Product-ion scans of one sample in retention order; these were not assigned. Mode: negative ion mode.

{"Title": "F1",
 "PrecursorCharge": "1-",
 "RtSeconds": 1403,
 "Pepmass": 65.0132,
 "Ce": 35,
 "peak_list": [[65.0133,100],[64.0055,3]]}

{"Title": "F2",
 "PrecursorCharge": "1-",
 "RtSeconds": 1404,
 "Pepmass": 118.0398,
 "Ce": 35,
 "peak_list": [[118.0399,100],[91.0289,64],[65.0132,42],[64.0180,39],[77.0132,22],[94.9919,12],[67.0289,11],[50.0024,9],[90.0084,6],[65.9973,5],[92.0129,5],[66.0085,5],[100.9248,4],[90.0335,3]]}

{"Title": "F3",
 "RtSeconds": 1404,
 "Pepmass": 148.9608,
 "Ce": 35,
 "peak_list": [[148.9609,100],[74.9926,55],[106.0398,9],[122.0348,4],[65.9973,3],[107.0240,2],[65.0133,2],[122.0238,2],[121.0508,2],[81.0445,2],[75.9933,1],[82.0397,1],[121.0394,1]]}

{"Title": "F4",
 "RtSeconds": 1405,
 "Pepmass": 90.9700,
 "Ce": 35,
 "peak_list": [[90.9701,100],[50.0024,18],[74.9895,8],[64.0181,2],[65.0133,2],[64.0053,1],[59.9660,1]]}

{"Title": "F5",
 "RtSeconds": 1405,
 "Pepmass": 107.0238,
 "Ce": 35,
 "peak_list": [[65.0133,100],[65.9973,13],[64.0054,7],[66.0085,5]]}

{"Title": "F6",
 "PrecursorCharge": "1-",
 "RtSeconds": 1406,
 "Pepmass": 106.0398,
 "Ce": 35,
 "peak_list": [[106.0398,100],[65.0133,17],[64.0180,10],[79.0289,1],[65.9972,1]]}

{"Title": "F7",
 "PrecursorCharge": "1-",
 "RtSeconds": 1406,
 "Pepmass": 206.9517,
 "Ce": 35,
 "peak_list": [[206.9518,100],[132.9832,7],[180.0769,1],[74.9925,1],[82.0398,1],[65.9973,1],[166.0609,1],[109.0396,1],[137.0347,1],[136.0504,1],[150.0300,1],[122.0347,1],[123.0553,1]]}

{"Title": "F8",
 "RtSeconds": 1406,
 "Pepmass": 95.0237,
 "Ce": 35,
 "peak_list": [[76.9688,100],[95.0238,16],[68.0129,11],[78.9176,5]]}

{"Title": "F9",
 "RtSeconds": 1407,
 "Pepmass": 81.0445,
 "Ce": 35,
 "peak_list": [[81.0445,100],[65.0133,18],[64.0180,5],[63.9612,1]]}

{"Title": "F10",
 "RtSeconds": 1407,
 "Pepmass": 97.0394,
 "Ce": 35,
 "peak_list": [[97.0395,100],[78.9578,73],[80.9156,56],[78.9656,35],[82.0160,12],[69.0081,8],[79.9561,6],[69.0163,5],[67.0289,4],[94.9794,4],[94.9918,4],[76.9687,3],[68.0130,3],[87.0784,2]]}

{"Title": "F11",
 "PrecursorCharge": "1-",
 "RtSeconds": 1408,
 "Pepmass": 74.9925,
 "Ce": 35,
 "peak_list": [[74.9925,100]]}

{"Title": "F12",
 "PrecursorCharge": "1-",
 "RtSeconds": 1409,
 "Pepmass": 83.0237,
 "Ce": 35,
 "peak_list": [[83.0238,100],[65.0132,4],[68.0003,2],[65.9973,1]]}

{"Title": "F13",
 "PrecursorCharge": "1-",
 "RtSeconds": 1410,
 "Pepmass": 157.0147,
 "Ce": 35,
 "peak_list": [[157.0152,100],[90.9701,77],[93.0527,60],[130.0400,48],[65.0133,17],[115.0290,15],[92.0493,14],[74.9926,11],[89.0132,9],[91.0289,8],[78.9721,5],[79.9799,5],[116.0243,5],[133.9842,3]]}

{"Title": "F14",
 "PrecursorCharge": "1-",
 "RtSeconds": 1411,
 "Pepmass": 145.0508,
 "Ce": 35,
 "peak_list": [[118.0398,100],[145.0509,55],[77.0133,12],[65.0132,10],[104.0242,7],[64.0181,5],[105.0319,5],[91.0288,5],[65.9972,3],[90.0084,3],[130.0273,3],[92.0241,3],[119.0239,3]]}

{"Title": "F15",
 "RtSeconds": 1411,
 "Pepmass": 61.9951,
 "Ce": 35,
 "peak_list": [[61.9871,100],[61.9952,74],[60.9919,1]]}

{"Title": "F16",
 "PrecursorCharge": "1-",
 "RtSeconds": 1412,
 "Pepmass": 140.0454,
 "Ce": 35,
 "peak_list": [[82.0398,100],[74.9926,62],[83.0238,55],[140.0455,28],[98.0347,16],[98.0236,12],[97.0395,9],[99.0189,5],[110.0349,5],[65.9973,5],[95.0239,4],[99.0551,4],[113.0345,4],[65.0133,4]]}

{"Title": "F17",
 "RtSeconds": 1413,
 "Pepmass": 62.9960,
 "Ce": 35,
 "peak_list": [[62.9961,100]]}

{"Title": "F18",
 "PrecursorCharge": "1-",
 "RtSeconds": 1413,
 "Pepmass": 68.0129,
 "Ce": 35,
 "peak_list": [[68.0129,100],[50.0024,35],[65.9973,3]]}

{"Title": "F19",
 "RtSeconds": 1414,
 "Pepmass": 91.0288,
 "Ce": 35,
 "peak_list": [[91.0289,100],[50.0024,24],[74.9896,8],[64.0181,3],[65.0133,3],[64.0054,2],[69.9692,1],[57.0776,1]]}

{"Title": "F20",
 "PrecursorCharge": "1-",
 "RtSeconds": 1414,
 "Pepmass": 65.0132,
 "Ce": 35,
 "peak_list": [[65.0132,100],[64.0054,3]]}

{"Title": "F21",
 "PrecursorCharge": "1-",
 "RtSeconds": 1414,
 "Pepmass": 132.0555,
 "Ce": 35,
 "peak_list": [[91.0289,100],[132.0556,85],[67.0289,65],[105.0446,27],[81.0446,20],[65.0133,17],[77.0133,8],[64.0180,8],[74.9927,7],[59.0126,6],[50.0024,5],[58.0286,4],[90.0166,3],[106.0398,2]]}

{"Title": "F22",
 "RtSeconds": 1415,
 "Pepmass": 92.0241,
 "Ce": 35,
 "peak_list": [[65.0133,100],[92.0241,49],[50.0024,5]]}

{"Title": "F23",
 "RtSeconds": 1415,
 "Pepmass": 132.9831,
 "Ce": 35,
 "peak_list": [[132.9832,100],[74.9925,9],[91.0289,8],[106.0398,7],[65.0133,6],[105.0446,2],[67.0289,2],[82.0397,2],[92.0322,2],[93.0000,2],[106.0285,2],[64.0180,1],[65.9972,1],[92.0241,1]]}

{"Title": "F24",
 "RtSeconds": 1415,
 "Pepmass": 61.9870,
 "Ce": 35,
 "peak_list": [[61.9871,100],[61.9952,73],[60.9919,1]]}

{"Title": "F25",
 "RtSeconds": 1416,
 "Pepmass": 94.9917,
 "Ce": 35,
 "peak_list": [[76.9688,100],[94.9917,74],[68.0129,15],[78.9176,6],[67.0289,3]]}

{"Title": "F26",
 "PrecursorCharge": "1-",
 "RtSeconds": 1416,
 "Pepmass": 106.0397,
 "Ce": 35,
 "peak_list": [[106.0399,100],[65.0133,15],[64.0180,10],[79.0289,2],[65.9973,1]]}

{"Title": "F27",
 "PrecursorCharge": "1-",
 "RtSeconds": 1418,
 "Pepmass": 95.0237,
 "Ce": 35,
 "peak_list": [[76.9688,100],[95.0238,26],[68.0129,16],[78.9176,6],[67.0289,3],[58.9706,2],[50.0024,2]]}

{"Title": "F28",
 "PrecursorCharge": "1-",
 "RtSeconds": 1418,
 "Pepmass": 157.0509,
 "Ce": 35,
 "peak_list": [[90.9701,100],[93.0527,85],[130.0399,73],[157.0510,57],[92.0493,27],[65.0133,26],[115.0290,22],[74.9925,15],[89.0133,13],[91.0289,12],[79.9799,8],[78.9721,8],[116.0243,7],[106.0398,4]]}

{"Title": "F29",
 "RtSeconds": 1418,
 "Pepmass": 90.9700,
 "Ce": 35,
 "peak_list": [[90.9701,100],[50.0024,23],[74.9895,8],[64.0180,4],[65.0133,2],[64.0056,1]]}

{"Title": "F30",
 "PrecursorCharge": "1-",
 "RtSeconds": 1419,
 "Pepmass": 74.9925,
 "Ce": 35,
 "peak_list": [[74.9925,100],[72.9919,1],[57.9922,1]]}

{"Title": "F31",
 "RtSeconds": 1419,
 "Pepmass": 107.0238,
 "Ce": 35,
 "peak_list": [[65.0133,100],[65.9973,21],[107.0239,14],[64.0054,7],[66.0085,5]]}

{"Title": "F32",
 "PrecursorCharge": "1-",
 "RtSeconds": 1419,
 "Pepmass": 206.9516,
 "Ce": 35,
 "peak_list": [[206.9518,100],[132.9832,7],[180.0767,1],[109.0395,1],[74.9925,1],[136.0506,1],[65.0133,1],[97.0394,1],[150.0299,1],[82.0398,1],[83.0238,1],[95.0238,1],[164.0456,1],[65.9972,1]]}

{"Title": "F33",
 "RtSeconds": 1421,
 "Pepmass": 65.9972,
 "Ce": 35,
 "peak_list": [[66.0085,100],[65.9973,89],[66.0336,1]]}

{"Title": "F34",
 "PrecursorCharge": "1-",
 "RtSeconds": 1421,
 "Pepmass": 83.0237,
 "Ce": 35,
 "peak_list": [[83.0238,100],[65.0133,4],[68.0003,3],[65.9973,1]]}

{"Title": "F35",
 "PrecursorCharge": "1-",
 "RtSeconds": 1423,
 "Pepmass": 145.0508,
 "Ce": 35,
 "peak_list": [[118.0399,100],[145.0510,51],[77.0133,12],[65.0133,10],[91.0289,7],[104.0243,6],[105.0319,5],[64.0181,5],[119.0240,5],[65.9972,4],[90.0084,3],[130.0273,3],[92.0241,3],[103.0288,2]]}

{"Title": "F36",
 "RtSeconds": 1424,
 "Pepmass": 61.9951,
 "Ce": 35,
 "peak_list": [[61.9872,100],[61.9952,73],[60.9919,1]]}

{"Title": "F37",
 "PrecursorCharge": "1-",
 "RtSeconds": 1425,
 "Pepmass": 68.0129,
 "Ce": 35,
 "peak_list": [[68.0129,100],[50.0024,34],[65.9973,3]]}

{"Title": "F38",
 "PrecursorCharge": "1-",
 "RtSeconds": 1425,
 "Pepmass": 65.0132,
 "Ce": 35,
 "peak_list": [[65.0132,100],[64.0054,4]]}

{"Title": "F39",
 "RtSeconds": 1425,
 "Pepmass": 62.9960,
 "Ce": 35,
 "peak_list": [[62.9961,100],[60.9918,1]]}

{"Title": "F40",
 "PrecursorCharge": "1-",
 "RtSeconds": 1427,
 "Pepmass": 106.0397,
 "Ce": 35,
 "peak_list": [[106.0399,100],[65.0133,14],[64.0181,10],[65.9974,1],[79.0290,1]]}

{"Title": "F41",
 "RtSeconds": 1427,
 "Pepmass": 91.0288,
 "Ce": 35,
 "peak_list": [[91.0289,100],[50.0024,23],[74.9896,8],[64.0181,4],[65.0133,2],[64.0056,1],[61.9822,1]]}

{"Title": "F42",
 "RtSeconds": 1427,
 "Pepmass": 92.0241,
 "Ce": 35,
 "peak_list": [[65.0133,100],[92.0242,40],[50.0024,5]]}

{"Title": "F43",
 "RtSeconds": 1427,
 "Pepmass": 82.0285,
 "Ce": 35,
 "peak_list": [[82.0286,100],[65.9973,8],[64.0180,5],[55.0177,2],[66.0085,2]]}

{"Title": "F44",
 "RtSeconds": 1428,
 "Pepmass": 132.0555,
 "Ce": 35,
 "peak_list": [[91.0289,100],[132.0556,79],[67.0289,61],[105.0446,31],[81.0446,20],[65.0133,17],[77.0133,10],[59.0127,10],[64.0181,7],[74.9926,7],[50.0024,5],[65.9973,3],[58.0286,3],[89.9797,3]]}

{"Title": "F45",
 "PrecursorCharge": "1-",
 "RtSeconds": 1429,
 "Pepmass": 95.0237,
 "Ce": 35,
 "peak_list": [[76.9688,100],[95.0239,31],[68.0130,20],[78.9177,7],[67.0290,4],[50.0024,4],[58.9707,2]]}

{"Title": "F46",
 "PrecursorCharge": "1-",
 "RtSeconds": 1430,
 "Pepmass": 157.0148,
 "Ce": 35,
 "peak_list": [[157.0151,100],[90.9701,65],[93.0527,56],[130.0399,46],[65.0133,14],[92.0493,14],[115.0290,12],[74.9925,10],[89.0133,9],[91.0289,7],[79.9799,5],[78.9721,5],[116.0242,4],[102.0086,2]]}

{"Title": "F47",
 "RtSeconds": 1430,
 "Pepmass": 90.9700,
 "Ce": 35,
 "peak_list": [[90.9701,100],[50.0024,26],[74.9895,10],[64.0181,5],[65.0132,3]]}

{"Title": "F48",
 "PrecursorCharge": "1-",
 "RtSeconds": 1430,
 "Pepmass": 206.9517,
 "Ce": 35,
 "peak_list": [[206.9517,100],[132.9832,6],[109.0396,2],[65.9972,1],[180.0408,1],[122.0347,1],[137.0345,1],[180.0771,1],[95.0237,1],[65.0132,1],[136.0507,1],[164.0456,1],[111.0187,1],[134.0347,1]]}

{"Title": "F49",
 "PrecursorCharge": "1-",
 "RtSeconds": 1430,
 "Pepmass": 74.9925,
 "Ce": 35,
 "peak_list": [[74.9925,100],[57.9922,1],[72.9919,1]]}

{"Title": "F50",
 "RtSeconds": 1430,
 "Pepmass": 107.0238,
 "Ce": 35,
 "peak_list": [[65.0133,100],[65.9973,27],[107.0239,17],[64.0054,11],[66.0085,5],[79.0289,2],[64.0180,2]]}

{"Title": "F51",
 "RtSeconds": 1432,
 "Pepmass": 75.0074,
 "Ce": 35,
 "peak_list": [[75.0075,100],[72.9919,6],[57.9922,4]]}

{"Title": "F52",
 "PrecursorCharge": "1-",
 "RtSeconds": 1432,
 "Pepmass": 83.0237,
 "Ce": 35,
 "peak_list": [[83.0238,100],[65.0133,4],[68.0004,2],[65.9973,1]]}

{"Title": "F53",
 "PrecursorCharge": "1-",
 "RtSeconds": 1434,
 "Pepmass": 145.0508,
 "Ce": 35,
 "peak_list": [[118.0399,100],[145.0509,58],[77.0132,14],[65.0132,13],[105.0320,9],[104.0241,7],[119.0239,6],[65.9973,5],[91.0289,5],[90.0085,5],[92.0242,4],[64.0180,4],[80.9156,3],[130.0276,3]]}

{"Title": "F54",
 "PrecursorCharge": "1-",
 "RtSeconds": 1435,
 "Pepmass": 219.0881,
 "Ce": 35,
 "peak_list": [[219.0879,100],[192.0770,94],[68.0130,79],[65.9973,67],[148.0507,65],[137.0347,62],[192.0408,51],[133.0398,51],[121.0397,50],[110.0235,47],[74.9927,47],[162.0666,45],[95.0239,43],[105.0446,42]]}

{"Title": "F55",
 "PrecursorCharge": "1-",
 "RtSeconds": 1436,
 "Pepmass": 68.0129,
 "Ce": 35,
 "peak_list": [[68.0129,100],[50.0024,38],[65.9973,3]]}

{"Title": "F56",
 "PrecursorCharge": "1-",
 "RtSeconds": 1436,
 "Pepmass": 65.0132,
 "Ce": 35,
 "peak_list": [[65.0133,100],[64.0055,4]]}

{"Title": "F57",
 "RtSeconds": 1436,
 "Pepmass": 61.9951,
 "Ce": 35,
 "peak_list": [[61.9871,100],[61.9952,73],[60.9919,1]]}

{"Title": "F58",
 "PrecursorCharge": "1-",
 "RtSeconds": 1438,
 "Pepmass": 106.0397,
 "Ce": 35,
 "peak_list": [[106.0398,100],[65.0133,16],[64.0180,10],[79.0289,2],[65.9972,2],[77.0133,1]]}

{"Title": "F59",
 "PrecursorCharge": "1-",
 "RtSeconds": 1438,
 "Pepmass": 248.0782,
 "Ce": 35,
 "peak_list": [[207.9527,100],[221.0673,76],[82.0397,64],[178.0615,62],[134.0348,53],[65.9972,52],[110.0349,50],[248.0793,49],[96.0079,48],[125.0345,47],[205.0726,47],[203.0571,47],[83.0239,47],[122.0347,44]]}

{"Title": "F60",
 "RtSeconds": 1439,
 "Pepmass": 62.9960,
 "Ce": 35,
 "peak_list": [[62.9961,100]]}

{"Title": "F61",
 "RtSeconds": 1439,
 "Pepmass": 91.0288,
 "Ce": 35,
 "peak_list": [[91.0289,100],[50.0024,24],[74.9895,6],[64.0180,5],[65.0133,2],[64.0164,1],[64.0053,1],[66.9877,1],[62.0873,1]]}

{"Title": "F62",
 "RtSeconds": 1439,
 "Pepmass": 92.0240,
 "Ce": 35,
 "peak_list": [[65.0133,100],[92.0241,38],[50.0024,3],[64.0055,2]]}

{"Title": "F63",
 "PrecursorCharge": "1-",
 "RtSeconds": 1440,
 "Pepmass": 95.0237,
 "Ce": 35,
 "peak_list": [[76.9688,100],[95.0238,42],[68.0129,29],[78.9176,8],[67.0289,5],[50.0024,4],[65.9973,3]]}

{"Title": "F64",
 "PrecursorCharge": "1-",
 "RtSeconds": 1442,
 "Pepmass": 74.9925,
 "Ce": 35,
 "peak_list": [[74.9926,100],[72.9919,1],[57.9922,1]]}

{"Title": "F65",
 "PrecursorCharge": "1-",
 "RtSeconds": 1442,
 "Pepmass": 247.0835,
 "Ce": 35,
 "peak_list": [[206.9520,100],[247.0838,24],[74.9926,23],[222.0805,17],[65.9974,15],[83.0239,12],[224.9478,12],[233.9231,11],[149.0347,11],[64.0293,11],[134.0351,11],[95.0239,10],[220.0731,10],[181.8846,8]]}

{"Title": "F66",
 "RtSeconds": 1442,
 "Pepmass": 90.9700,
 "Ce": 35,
 "peak_list": [[90.9701,100],[50.0024,27],[74.9895,9],[64.0180,6],[65.0133,2],[64.0056,1]]}

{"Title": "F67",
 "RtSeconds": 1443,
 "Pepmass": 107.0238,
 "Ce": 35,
 "peak_list": [[65.0133,100],[65.9973,29],[107.0239,19],[64.0055,9],[66.0085,5],[64.0181,2]]}

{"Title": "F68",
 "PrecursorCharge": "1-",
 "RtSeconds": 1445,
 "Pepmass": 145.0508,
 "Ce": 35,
 "peak_list": [[118.0399,100],[145.0509,61],[65.0133,13],[77.0133,12],[104.0241,7],[119.0240,6],[91.0290,6],[105.0321,5],[64.0180,5],[90.0085,5],[65.9972,5],[92.0240,3],[78.9175,2],[117.0446,2]]}

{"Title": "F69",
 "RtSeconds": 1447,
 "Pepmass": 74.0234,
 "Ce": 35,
 "peak_list": [[57.9922,100],[74.0235,98],[59.9840,11],[59.0126,2]]}

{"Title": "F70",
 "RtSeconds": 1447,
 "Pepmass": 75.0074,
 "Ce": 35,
 "peak_list": [[75.0075,100],[72.9918,7],[57.9922,5],[59.9660,2]]}

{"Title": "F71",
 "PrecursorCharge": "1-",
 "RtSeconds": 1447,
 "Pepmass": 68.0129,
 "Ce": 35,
 "peak_list": [[68.0129,100],[50.0024,36],[65.9973,3]]}

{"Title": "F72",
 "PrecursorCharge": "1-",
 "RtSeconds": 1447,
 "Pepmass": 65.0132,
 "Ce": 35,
 "peak_list": [[65.0133,100],[64.0054,4]]}

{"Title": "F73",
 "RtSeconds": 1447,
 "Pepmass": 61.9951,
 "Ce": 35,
 "peak_list": [[61.9871,100],[61.9952,76],[60.9919,1]]}

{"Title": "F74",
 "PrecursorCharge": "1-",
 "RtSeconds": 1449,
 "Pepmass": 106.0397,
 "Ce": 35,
 "peak_list": [[106.0398,100],[65.0133,17],[64.0180,10],[65.9973,2],[79.0290,1],[74.0694,1]]}

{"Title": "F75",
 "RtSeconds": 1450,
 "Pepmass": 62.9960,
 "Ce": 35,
 "peak_list": [[62.9961,100]]}

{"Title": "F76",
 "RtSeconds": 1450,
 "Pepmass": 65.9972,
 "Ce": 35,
 "peak_list": [[66.0085,100],[65.9973,92],[66.0336,1]]}

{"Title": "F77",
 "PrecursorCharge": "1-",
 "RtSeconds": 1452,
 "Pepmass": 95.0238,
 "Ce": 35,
 "peak_list": [[76.9688,100],[95.0238,44],[68.0129,31],[78.9176,9],[67.0289,6],[50.0024,5],[65.9972,3],[65.0132,2]]}

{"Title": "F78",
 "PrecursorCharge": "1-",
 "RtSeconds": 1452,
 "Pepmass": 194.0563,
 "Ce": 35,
 "peak_list": [[194.0561,100],[109.0395,80],[68.0129,78],[167.0450,75],[65.9973,73],[123.0552,72],[137.0344,71],[96.0078,64],[176.0455,56],[124.0502,53],[82.0398,49],[149.0343,48],[91.0289,48],[125.0343,47]]}

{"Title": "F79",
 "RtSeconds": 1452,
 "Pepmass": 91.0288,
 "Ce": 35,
 "peak_list": [[91.0289,100],[50.0024,22],[74.9895,7],[64.0180,5],[65.0133,3],[64.0053,1],[64.0448,1],[73.0786,1],[83.1145,1]]}

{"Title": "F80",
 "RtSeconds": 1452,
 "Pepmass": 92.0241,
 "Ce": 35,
 "peak_list": [[65.0132,100],[92.0241,40],[50.0024,4]]}

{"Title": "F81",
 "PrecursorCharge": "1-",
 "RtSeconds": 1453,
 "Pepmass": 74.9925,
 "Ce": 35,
 "peak_list": [[74.9926,100],[72.9919,2],[57.9922,1]]}

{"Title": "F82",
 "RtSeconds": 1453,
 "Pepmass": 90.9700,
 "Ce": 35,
 "peak_list": [[90.9701,100],[50.0024,30],[74.9895,9],[64.0180,5],[65.0134,3],[64.0054,2],[82.9637,1],[66.9574,1]]}

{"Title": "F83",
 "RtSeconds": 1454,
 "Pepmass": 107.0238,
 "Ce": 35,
 "peak_list": [[65.0133,100],[65.9973,36],[107.0239,22],[64.0054,10],[66.0085,5],[64.0181,2]]}

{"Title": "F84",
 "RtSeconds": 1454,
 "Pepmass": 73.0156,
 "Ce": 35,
 "peak_list": [[73.0157,100],[57.9922,8],[64.3726,2],[59.0125,2],[59.2079,1],[52.3551,1],[56.4501,1],[61.0398,1]]}

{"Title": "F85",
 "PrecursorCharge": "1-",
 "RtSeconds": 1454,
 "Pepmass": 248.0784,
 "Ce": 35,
 "peak_list": [[218.9770,100],[207.9527,95],[248.0793,88],[65.9973,88],[178.0611,67],[134.0347,65],[221.0676,60],[109.0396,47],[123.0188,46],[65.0135,46],[148.0506,44],[68.0129,44],[140.0462,43],[74.9925,39]]}

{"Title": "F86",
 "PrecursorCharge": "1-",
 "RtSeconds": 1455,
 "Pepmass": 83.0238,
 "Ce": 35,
 "peak_list": [[83.0238,100],[65.0133,5],[68.0004,3],[65.9973,1]]}

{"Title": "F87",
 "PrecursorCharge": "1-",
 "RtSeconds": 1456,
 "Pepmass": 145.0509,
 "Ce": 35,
 "peak_list": [[118.0398,100],[145.0509,62],[65.0132,15],[77.0132,12],[91.0289,9],[104.0241,8],[105.0318,8],[65.9972,6],[78.9176,6],[119.0239,6],[90.0085,5],[64.0180,4],[92.0241,4],[101.0594,3]]}

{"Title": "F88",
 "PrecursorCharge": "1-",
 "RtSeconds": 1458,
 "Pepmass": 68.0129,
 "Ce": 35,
 "peak_list": [[68.0129,100],[50.0024,36],[65.9973,3]]}

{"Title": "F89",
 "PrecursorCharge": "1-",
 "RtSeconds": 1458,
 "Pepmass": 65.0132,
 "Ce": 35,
 "peak_list": [[65.0133,100],[64.0055,4]]}

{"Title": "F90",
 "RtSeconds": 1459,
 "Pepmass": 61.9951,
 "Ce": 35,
 "peak_list": [[61.9871,100],[61.9952,67],[60.9918,1]]}

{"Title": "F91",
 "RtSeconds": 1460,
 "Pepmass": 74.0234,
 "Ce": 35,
 "peak_list": [[74.0235,100],[57.9922,93],[59.9840,11],[59.0127,3]]}

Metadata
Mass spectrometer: Q Exactive
Study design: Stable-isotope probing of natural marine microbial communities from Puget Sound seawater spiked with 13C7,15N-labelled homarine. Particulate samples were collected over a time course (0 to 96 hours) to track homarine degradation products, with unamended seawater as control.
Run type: blank
Method: HILIC negative mode DDA
Dataset: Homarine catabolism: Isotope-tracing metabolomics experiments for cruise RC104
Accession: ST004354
